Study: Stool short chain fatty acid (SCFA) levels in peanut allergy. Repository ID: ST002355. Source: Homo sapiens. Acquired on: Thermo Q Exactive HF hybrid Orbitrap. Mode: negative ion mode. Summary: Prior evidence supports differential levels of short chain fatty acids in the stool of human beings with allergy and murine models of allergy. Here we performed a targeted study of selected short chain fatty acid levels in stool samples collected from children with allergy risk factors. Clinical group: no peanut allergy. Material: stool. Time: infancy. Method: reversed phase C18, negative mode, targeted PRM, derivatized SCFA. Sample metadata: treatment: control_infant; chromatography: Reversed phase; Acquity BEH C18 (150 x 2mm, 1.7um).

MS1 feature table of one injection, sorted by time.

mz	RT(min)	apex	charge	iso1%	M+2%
339.9120	10.44	9.2e3	-	-	-
248.8910	10.44	5.0e3	-	-	-
380.9236	10.44	4.7e3	-	-	-
397.8267	10.44	4.6e3	-	-	-
397.1170	10.45	8.8e3	-	-	-
191.9313	10.45	5.7e3	-	-	-
235.8618	10.46	1.3e4	-	-	-
366.8880	10.47	5.0e3	-	-	-
447.1280	10.47	1.1e4	-	-	-
221.0819	10.47	1.1e4	-	-	-
325.1486	10.47	7.3e3	-	-	-
210.9286	10.47	4.8e3	-	-	-
187.1336	10.47	4.7e3	-	-	-
339.9119	10.48	8.8e3	-	-	-
395.1905	10.48	6.3e3	-	-	-
160.8414	10.49	6.2e3	-	-	-
342.8734	10.49	4.7e3	-	-	-
174.9145	10.50	2.0e4	-	-	-
164.8969	10.50	5.1e3	-	-	-
313.1486	10.51	1.0e4	-	-	-
220.9129	10.51	5.4e3	-	-	-
162.8928	10.51	4.7e3	-	-	-
177.9517	10.52	4.8e3	-	-	-
339.9121	10.53	7.8e3	-	-	-
191.9293	10.53	5.1e3	-	-	-
415.8673	10.53	4.8e3	-	-	-
174.9967	10.53	1.7e4	-	-	-
418.1530	10.53	4.7e3	-	-	-
215.0098	10.54	1.7e4	-	-	-
261.1892	10.54	6.9e3	-	-	-
288.9150	10.54	4.9e3	-	-	-
339.9114	10.54	6.7e3	-	-	-
210.9290	10.54	4.9e3	-	-	-
156.8947	10.54	5.3e3	-	-	-
283.1015	10.56	1.6e4	-	-	-
235.8615	10.56	1.3e4	-	-	-
415.8675	10.56	4.8e3	-	-	-
170.8704	10.56	4.6e3	-	-	-
387.8767	10.56	4.8e3	-	-	-
168.9233	10.56	4.7e3	-	-	-
339.9110	10.57	8.3e3	-	-	-
222.9837	10.57	4.8e3	-	-	-
174.9978	10.57	1.3e4	-	-	-
235.9923	10.57	9.0e3	-	-	-
181.0171	10.57	7.2e3	-	-	-
191.9306	10.57	5.3e3	-	-	-
167.8361	10.57	5.0e3	-	-	-
496.3221	10.58	1.2e4	-	-	-
169.0864	10.58	4.7e3	-	-	-
293.1799	10.58	5.3e3	-	-	-
364.8786	10.59	5.4e3	-	-	-
210.9295	10.59	5.6e3	-	-	-
261.9145	10.59	4.8e3	-	-	-
270.0891	10.60	2.0e4	-	-	-
174.9142	10.60	1.9e4	-	-	-
172.9821	10.60	5.4e3	-	-	-
183.9128	10.60	4.8e3	-	-	-
351.1246	10.60	1.6e4	1	23	-
327.2184	10.60	8.3e3	-	-	-
275.9066	10.60	5.5e3	-	-	-
305.1190	10.61	9.9e3	-	-	-
453.2870	10.61	5.2e3	-	-	-
290.1979	10.62	1.9e4	1	20	-
297.0478	10.62	6.1e3	-	-	-
326.8551	10.62	6.0e3	-	-	-
379.2346	10.62	5.5e3	-	-	-
329.2341	10.63	9.7e3	-	-	-
242.8755	10.63	8.4e3	-	-	-
315.0585	10.63	5.5e3	-	-	-
404.8443	10.63	5.3e3	-	-	-
492.8067	10.63	5.0e3	-	-	-
227.9669	10.63	5.1e3	-	-	-
475.1984	10.63	4.7e3	-	-	-
336.8566	10.63	4.6e3	-	-	-
352.8728	10.63	4.6e3	-	-	-
228.9637	10.64	4.7e3	-	-	-
187.8732	10.64	4.7e3	-	-	-
388.8746	10.64	4.6e3	-	-	-
174.9156	10.65	1.3e4	-	-	-
235.8637	10.65	9.1e3	-	-	-
180.9307	10.65	6.2e3	-	-	-
200.9330	10.65	5.5e3	-	-	-
189.0529	10.65	5.0e3	-	-	-
215.0098	10.65	1.4e4	-	-	-
323.9010	10.66	5.7e3	-	-	-
285.2077	10.66	4.6e3	-	-	-
309.1714	10.67	5.3e3	-	-	-
360.9751	10.67	5.3e3	-	-	-
324.1851	10.68	4.7e3	-	-	-
260.1829	10.69	4.8e3	-	-	-
293.1799	10.69	4.8e3	-	-	-
334.9120	10.70	4.9e3	-	-	-
285.9926	10.71	6.3e3	-	-	-
388.8797	10.71	4.7e3	-	-	-
152.0220	10.71	7.2e3	-	-	-
188.9512	10.71	5.6e3	-	-	-
345.8649	10.71	4.6e3	-	-	-
210.9295	10.72	4.9e3	-	-	-
255.1515	10.73	1.9e4	-	-	-
339.9123	10.73	9.0e3	-	-	-
